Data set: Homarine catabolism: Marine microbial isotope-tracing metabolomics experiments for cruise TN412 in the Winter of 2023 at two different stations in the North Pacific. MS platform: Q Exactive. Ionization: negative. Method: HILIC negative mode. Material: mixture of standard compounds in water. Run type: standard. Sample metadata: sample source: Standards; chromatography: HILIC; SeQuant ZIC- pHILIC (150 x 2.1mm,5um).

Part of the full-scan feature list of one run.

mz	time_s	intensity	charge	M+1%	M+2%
74.993	253	5.8e4	-	-	-
71.013	253	5.3e4	-	-	-
294.904	254	8.4e4	-	-	-
119.043	254	8.1e4	-	-	-
170.072	254	6.0e4	-	-	-
114.935	254	5.7e4	-	-	-
135.038	254	5.2e4	-	-	-
212.132	255	5.4e4	-	-	-
184.007	255	4.8e4	-	-	-
120.043	255	4.8e4	-	-	-
168.049	256	1.2e5	-	-	-
160.070	256	5.7e4	-	-	-
293.176	256	5.3e4	-	-	-
117.020	257	1.5e5	-	-	-
172.070	257	8.7e4	-	-	-
177.041	257	4.7e4	-	-	-
194.906	258	5.2e4	-	-	-
108.032	259	6.5e4	-	-	-
87.008	259	6.4e4	-	-	-
151.070	259	5.9e4	-	-	-
473.283	259	5.5e4	-	-	-
175.098	259	5.4e4	-	-	-
114.935	259	4.9e4	-	-	-
68.024	262	5.2e4	-	-	-
116.034	263	5.1e4	-	-	-
61.004	264	8.1e4	-	-	-
149.071	264	6.5e4	-	-	-
267.100	264	5.0e4	-	-	-
220.083	264	4.7e4	-	-	-
160.070	265	6.1e4	-	-	-
165.041	266	4.8e4	-	-	-
293.176	267	6.0e4	-	-	-
61.036	268	7.8e4	-	-	-
61.017	270	2.2e5	-	-	-
187.081	271	6.6e4	-	-	-
73.016	271	5.0e4	-	-	-
207.088	271	4.8e4	-	-	-
96.056	272	3.9e5	-	-	-
215.105	272	6.8e4	-	-	-
214.109	272	6.7e4	-	-	-
